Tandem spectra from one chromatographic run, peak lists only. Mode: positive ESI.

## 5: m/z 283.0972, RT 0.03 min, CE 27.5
mz,Intensity
173.012,3
191.024,48
214.040,1
283.097,100

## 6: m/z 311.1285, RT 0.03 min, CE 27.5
mz,Intensity
191.023,6
201.045,1
219.055,23
242.071,1
311.128,100

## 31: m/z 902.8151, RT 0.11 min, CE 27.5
mz,Intensity
53.794,82
54.447,69
61.218,83
73.831,85
99.906,100
335.886,89

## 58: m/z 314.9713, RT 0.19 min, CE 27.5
mz,Intensity
129.055,17
149.059,25
162.855,17
195.036,15
195.138,23
212.069,18
229.096,31
249.909,100
266.924,78
268.911,83
272.138,29
274.114,22
292.126,96
295.796,18
302.120,32

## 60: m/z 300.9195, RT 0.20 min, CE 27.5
mz,Intensity
71.086,2
111.044,4
129.054,10
147.065,11
212.069,20
213.072,4
218.867,2
226.893,14
228.088,3
229.095,7
236.877,22
240.232,4
254.888,100
259.096,3
277.903,7

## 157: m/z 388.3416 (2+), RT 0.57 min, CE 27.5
mz,Intensity
57.070,9
71.086,16
101.059,9
111.044,15
129.054,67
133.086,3
147.065,100
241.180,2

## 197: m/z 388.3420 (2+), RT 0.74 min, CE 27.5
mz,Intensity
57.070,7
71.086,16
89.059,2
101.060,9
111.044,14
113.132,2
129.054,88
133.086,3
147.065,100
241.180,3
259.189,3
365.830,2

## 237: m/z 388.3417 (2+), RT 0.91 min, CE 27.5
mz,Intensity
57.070,8
71.086,19
101.060,12
111.044,19
129.054,91
147.065,100
241.180,2
259.192,2

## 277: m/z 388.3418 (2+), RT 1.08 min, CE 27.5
mz,Intensity
57.070,7
71.086,17
89.059,3
101.059,12
111.044,16
129.054,86
133.085,2
147.065,100
241.179,3
259.190,2

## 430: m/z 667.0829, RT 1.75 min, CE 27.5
mz,Intensity
136.062,100
348.069,52

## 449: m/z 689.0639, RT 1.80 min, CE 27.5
mz,Intensity
55.053,3
92.858,3
136.062,100
159.059,4
161.178,4
190.014,6
237.944,4
261.126,16
262.128,11
313.710,3
341.303,4
342.000,26
348.070,60
370.053,4
374.825,3

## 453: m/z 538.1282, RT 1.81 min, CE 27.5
mz,Intensity
112.051,10
261.126,100
440.153,10

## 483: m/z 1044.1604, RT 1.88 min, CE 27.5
mz,Intensity
136.062,73
137.045,79
282.087,77
396.108,93
438.311,87
508.761,88
609.538,100
679.427,89

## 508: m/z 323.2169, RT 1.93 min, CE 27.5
mz,Intensity
104.107,3
112.895,3
149.993,3
162.112,100
176.040,14
187.956,3
192.014,46
203.931,3
264.060,4

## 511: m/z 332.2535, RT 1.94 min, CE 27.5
mz,Intensity
104.107,100
159.027,7
169.985,2
185.959,38
201.933,7

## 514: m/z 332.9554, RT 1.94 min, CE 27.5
mz,Intensity
104.107,100
105.110,9
159.027,4
169.985,5
170.032,4
185.959,85
201.933,21

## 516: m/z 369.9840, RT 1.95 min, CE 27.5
mz,Intensity
84.081,3
119.010,28
120.966,34
136.062,7
158.044,70
185.959,7
201.933,68
207.014,100
207.987,2
222.988,43
234.997,14
241.154,3
250.093,15
272.075,3

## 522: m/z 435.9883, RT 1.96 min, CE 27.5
mz,Intensity
185.959,100

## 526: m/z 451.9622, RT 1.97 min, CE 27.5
mz,Intensity
201.933,100

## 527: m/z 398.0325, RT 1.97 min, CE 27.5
mz,Intensity
148.004,100

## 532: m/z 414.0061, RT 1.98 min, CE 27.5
mz,Intensity
163.978,100

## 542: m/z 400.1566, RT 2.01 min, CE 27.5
mz,Intensity
90.055,6
132.077,100
148.004,13
149.999,5

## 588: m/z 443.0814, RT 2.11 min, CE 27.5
mz,Intensity
67.023,2
85.916,3
89.059,3
109.973,3
132.077,4
148.826,3
169.986,4
170.031,3
174.896,3
175.002,66
175.119,29
185.960,14
187.096,5
201.934,6
264.038,3
280.057,3
297.122,8
307.044,100
307.079,3
345.184,4

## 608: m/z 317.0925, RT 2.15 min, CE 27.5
mz,Intensity
60.081,3
97.085,3
99.080,7
108.916,3
136.048,4
152.022,11
169.073,3
169.986,74
170.033,57
185.959,100
300.165,3
317.092,68

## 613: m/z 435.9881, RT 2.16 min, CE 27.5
mz,Intensity
185.960,100

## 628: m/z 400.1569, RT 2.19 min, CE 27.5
mz,Intensity
90.055,6
132.077,100
250.094,2
251.096,4

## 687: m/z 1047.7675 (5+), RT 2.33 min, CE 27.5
mz,Intensity
57.742,43
61.337,43
61.925,47
70.098,46
82.034,50
89.436,51
94.101,47
103.307,48
110.170,42
113.980,40
117.320,50
120.080,92
128.583,46
130.245,63
144.998,50
194.631,50
288.260,51
316.131,52
326.445,51
364.881,51
369.541,51
836.883,68
975.587,62
1484.758,65
1779.080,70
3244.242,76
3652.432,79
3676.958,100
4184.386,76

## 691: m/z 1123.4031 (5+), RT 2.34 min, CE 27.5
mz,Intensity
50.373,52
59.692,63
60.981,53
74.446,60
91.812,80
124.660,70
138.317,71
193.735,77
222.865,67
314.374,72
362.434,81
413.992,76
1118.833,97
1380.537,88
2161.378,94
3638.559,100
3648.397,93

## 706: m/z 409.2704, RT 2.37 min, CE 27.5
mz,Intensity
171.128,9
185.959,100
201.933,16
215.126,13
226.762,9
245.954,12

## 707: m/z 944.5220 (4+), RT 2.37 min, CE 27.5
mz,Intensity
50.296,9
52.072,10
55.479,11
55.516,10
63.629,14
64.662,12
80.314,12
86.096,100
91.809,20
104.052,18
117.831,13
157.498,14
279.349,13
316.131,18
562.419,16
598.767,14
615.510,14
637.737,16
708.625,15
831.055,15
867.176,16
983.290,19
1066.415,17
1179.813,15
1391.361,22
3230.094,24
3623.828,24

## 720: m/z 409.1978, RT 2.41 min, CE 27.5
mz,Intensity
63.997,6
185.959,100
201.934,26
221.074,7
272.951,9
333.021,6

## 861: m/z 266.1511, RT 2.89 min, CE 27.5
mz,Intensity
115.010,46
122.037,50
122.071,100
134.032,98
144.048,52
219.958,60
224.054,66
247.733,51

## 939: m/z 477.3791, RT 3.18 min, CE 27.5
mz,Intensity
102.128,100

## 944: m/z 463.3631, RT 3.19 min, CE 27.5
mz,Intensity
88.112,100

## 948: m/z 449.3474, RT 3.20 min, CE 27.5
mz,Intensity
74.096,100
376.257,3

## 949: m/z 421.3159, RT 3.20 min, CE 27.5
mz,Intensity
376.259,100
394.267,4

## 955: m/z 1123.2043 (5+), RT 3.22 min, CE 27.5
mz,Intensity
80.145,56
85.326,53
111.356,57
305.477,65
603.914,65
713.680,69
1319.549,83
1577.812,99
2131.920,81
3315.664,96
4970.545,94
5413.194,100

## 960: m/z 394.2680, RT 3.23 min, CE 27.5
mz,Intensity
376.259,3
377.262,100

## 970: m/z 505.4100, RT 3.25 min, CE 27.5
mz,Intensity
130.159,100

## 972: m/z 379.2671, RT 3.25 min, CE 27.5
mz,Intensity
59.090,1
185.992,1
215.942,1
305.196,1
379.267,100

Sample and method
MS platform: Thermo Q Exactive Orbitrap
Study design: Heart lipidomics of wild type and CHCHD10 S55L heterozygous knock-in mice fed a control or high fat diet from in utero until 75 days. The study tests how high fat diet alters the heart lipid profile in mutant versus wild type mice.
Run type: pooled QC
Method: positive mode
This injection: sample source: Heart; genotype: WT; material: Heart
Data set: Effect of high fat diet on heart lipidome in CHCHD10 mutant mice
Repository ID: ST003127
